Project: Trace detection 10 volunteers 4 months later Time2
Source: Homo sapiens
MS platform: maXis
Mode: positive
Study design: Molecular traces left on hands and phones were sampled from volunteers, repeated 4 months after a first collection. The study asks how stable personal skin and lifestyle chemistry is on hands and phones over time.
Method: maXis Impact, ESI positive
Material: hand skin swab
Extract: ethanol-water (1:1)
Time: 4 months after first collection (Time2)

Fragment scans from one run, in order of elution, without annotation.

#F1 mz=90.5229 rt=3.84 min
strong (>30%): 79.0169 88.0211
medium (5-30%): 89.0161
weak (<5%): 88.9579

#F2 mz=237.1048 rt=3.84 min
strong (>30%): 105.0350 125.1349 127.0704 137.0917 149.0515 149.9714 151.0922 165.1206 170.1037 184.0746 188.1527 195.0619 195.0991 196.1084 196.9678 207.0629 213.0772 216.2322 217.0700 219.0568 219.2100 226.1086

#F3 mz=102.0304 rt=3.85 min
strong (>30%): 79.0166 88.0220 97.0257
medium (5-30%): 80.0224 80.9670 84.9604 90.1161 100.0340 102.0318
weak (<5%): 82.9109

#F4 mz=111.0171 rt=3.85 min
strong (>30%): 82.0235 88.0031 88.0219 97.0305 99.0103 100.0122 100.0293 105.0166 109.0169
medium (5-30%): 82.0379 89.0293 97.0109 98.0073 109.0003 109.0335

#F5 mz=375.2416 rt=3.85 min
strong (>30%): 242.2096
medium (5-30%): 123.1235 124.9880 135.0778 162.0608 189.0027 196.0555 203.1409 205.1286 209.1085 219.0625 221.0703 242.1707 263.1790 271.1292 272.1165 295.2207 313.2001 333.0934 357.1849 373.1868 375.2471

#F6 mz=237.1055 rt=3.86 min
strong (>30%): 97.1011 99.0445 105.0310 107.0477 127.1086 130.9973 173.1283 191.1073 191.1431 193.0800 195.1095 195.9525 197.0601 197.0852 206.1076 209.0841 212.9466 213.1064 214.0837 217.2080 218.1107 219.2101

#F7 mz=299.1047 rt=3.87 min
strong (>30%): 82.0290 98.9693 123.1370 136.0753 158.0650 162.0609 171.1014 183.0824 211.0709 226.0878 229.0692 242.0934 247.0818 247.1579 255.1502 258.2496 261.1522 264.1552 277.0503 281.2133 290.1680 297.1630

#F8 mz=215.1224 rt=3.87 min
strong (>30%): 96.0898 97.9916 102.0661 109.0981 128.9665 133.0670 133.1024 141.0890 151.1121 155.1085 169.0853 170.0156 170.1272 175.0294 181.0950 182.0605 184.0504 187.1005 191.0028 195.0953 197.1188 203.1098

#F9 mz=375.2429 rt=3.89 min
strong (>30%): 198.1842
medium (5-30%): 133.0853 155.1048 163.1089 181.0467 183.0742 198.1427 199.1896 203.0332 217.1111 218.1475 219.0627 224.9459 242.2091 247.1734 259.1234 281.1865 291.0500 297.2178 335.1889 373.6579 375.2425

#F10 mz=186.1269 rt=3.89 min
strong (>30%): 99.9677 119.9729 125.9824 127.0883 144.9643 156.9658 161.9684 163.1147 170.1193
medium (5-30%): 84.9568 99.0583 116.9468 117.9790 123.1127 125.0971 128.9800 143.9591 162.0000 163.9634 165.0822 176.0736 181.1273

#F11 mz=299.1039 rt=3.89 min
strong (>30%): 83.0814 95.0857 133.0692 138.1376 163.1129 187.0705 223.0396 223.0753 224.0871 236.1383 237.0904 240.1309 249.1455 255.0833 257.2437 258.0869 271.0964 275.2609 280.1577 288.8370 289.0874 299.1044

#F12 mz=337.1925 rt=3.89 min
strong (>30%): 113.0581 121.0850 123.0420 139.0702 143.1055 144.9926 149.0564 149.0928 153.0951 169.0567 171.1020 183.0311 188.0217 219.0244 231.0161 257.2462 259.0465 272.1756 277.1429 317.1220 330.4036 335.1842

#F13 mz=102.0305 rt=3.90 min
strong (>30%): 79.0160 88.0226 97.0281
medium (5-30%): 78.9984 80.0189 84.9575 88.1133 91.0899 100.0552 102.0298

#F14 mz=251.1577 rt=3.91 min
strong (>30%): 85.0648 123.0859 127.0768 129.0634 141.0862 157.1026 179.0727 187.0891 191.0710 195.1309 197.0903 201.0807 203.0384 207.0596 208.0919 211.1231 213.0825 218.0647 219.0916 233.1561 243.1033 244.1284

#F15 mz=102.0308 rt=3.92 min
strong (>30%): 79.0166 88.0222 97.0289
medium (5-30%): 80.0134 81.0134 83.0141 87.1202 91.0267 91.0422 100.0291
weak (<5%): 88.0515 100.1127

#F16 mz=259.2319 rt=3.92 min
strong (>30%): 198.1850 259.2358
medium (5-30%): 88.0758 97.0244 99.0423 129.0521 133.0689 135.0067 140.0904 178.0568 183.1034 186.0574 195.0642 199.1895 204.0748 212.8327 216.0766 224.1879 228.0756 228.2650 242.2117 248.0639

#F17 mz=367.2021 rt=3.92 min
strong (>30%): 111.0480 135.0807 143.0457 147.1209 176.1154 181.1186 187.0347 195.0988 197.1334 214.1006 223.1402 236.1071 240.1026 245.0217 252.0972 263.0461 270.2085 305.1472 311.1002 327.1154 331.2065 351.2781

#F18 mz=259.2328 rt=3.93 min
strong (>30%): 198.1845
medium (5-30%): 199.1869 207.0826 242.2090
weak (<5%): 95.0817 96.0877 97.1029 146.0679 157.0952 173.0519 179.0967 186.0643 187.1028 196.1081 204.0749 208.0001 211.1174 226.0962 230.9188 238.1637 241.0844 243.1685

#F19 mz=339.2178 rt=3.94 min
strong (>30%): 142.0471 167.0697 198.1803 323.1787 337.1944
medium (5-30%): 147.1161 157.0179 169.0538 177.0226 200.0632 224.1373 250.1135 259.0806 265.0804 266.0827 281.2133 299.1693 303.1689 316.0696 321.1747 329.2211 330.1498

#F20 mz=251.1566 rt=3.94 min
strong (>30%): 251.1579
medium (5-30%): 93.0664 103.0716 149.0974 151.1115 160.9704 166.0842 169.1263 178.0568 178.0781 187.1491 194.0039 196.1304 198.0863 204.0777 207.1570 209.0376 209.1901 221.0699 228.9180 231.0973 233.1548

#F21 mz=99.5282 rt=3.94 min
strong (>30%): 87.9993 88.0179 89.0028 97.0081 97.0244

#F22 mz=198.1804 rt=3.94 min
strong (>30%): 187.1015 196.1076 198.1844
medium (5-30%): 91.0545 97.9992 105.0042 116.0036 128.0637 130.9856 132.0607 133.9705 147.0993 154.0148 156.9855 158.9608 166.0756 167.0620 169.1677 176.1181 179.1426 180.1717 181.0249

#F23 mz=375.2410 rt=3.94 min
strong (>30%): 146.0824 155.0886 167.1005 198.1843 199.1854 305.2100 320.2052 320.2301 328.1747 353.1869 357.2502 359.1741 365.1964 371.9556 373.6964
medium (5-30%): 135.1224 231.0597 256.1934 261.1098 277.0861 286.1368 332.0983

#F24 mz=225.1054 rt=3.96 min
strong (>30%): 225.1088
medium (5-30%): 105.8708 109.0273 123.0508 125.0970 137.0892 143.9543 161.9721 163.0504 165.1435 176.1421 177.0519 184.9856 185.1102 193.0987 197.1437 198.9615 200.9173 204.0581 206.0794 209.1529 215.0922

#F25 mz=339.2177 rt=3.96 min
strong (>30%): 95.0857 101.0871 132.0906 137.0520 142.0490 149.0976 155.1036 159.1099 167.0720 193.1125 199.0919 202.1068 218.1209 251.0685 261.0940 262.0983 277.1891 281.2208 286.1675 305.1686 337.0997 337.2055

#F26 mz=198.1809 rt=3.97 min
strong (>30%): 187.1085 198.1846
medium (5-30%): 108.9566 109.0688 115.0731 116.0037 125.0992 145.1003 152.0478 153.1221 155.0813 157.0680 158.0047 158.9694 159.1451 174.0484 177.0678 178.0942 178.1314 181.1189 184.0610 196.1138

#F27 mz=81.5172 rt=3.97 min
strong (>30%): 79.0154 79.0338

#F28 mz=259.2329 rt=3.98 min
strong (>30%): 198.1852
medium (5-30%): 82.0721 88.0740 89.0798 169.1237 176.0601 185.7876 199.1918 202.0556 227.1149 229.0894 232.1272 241.1586 242.1207 242.2088 243.2117
weak (<5%): 99.0859 191.0601 203.1009 205.0855 206.0729 213.1204

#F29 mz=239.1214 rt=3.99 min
strong (>30%): 105.0329 163.0748 199.9619
medium (5-30%): 95.0487 106.0346 123.1125 125.0969 133.0896 141.9766 143.1053 155.0787 157.0504 168.0487 180.9741 203.0158 203.1037 204.1005 215.9159 221.0581 224.1701 227.0849 235.1419

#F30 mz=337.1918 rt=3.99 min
strong (>30%): 337.1953
medium (5-30%): 95.0875 169.1082 179.0861 197.0401 223.1335 235.0473 238.0778 240.1706 255.0963 259.9694 273.1348 291.1140 291.1616 309.1377 317.1620 318.2495 321.2104 322.1385 335.1440 335.1978 335.2674
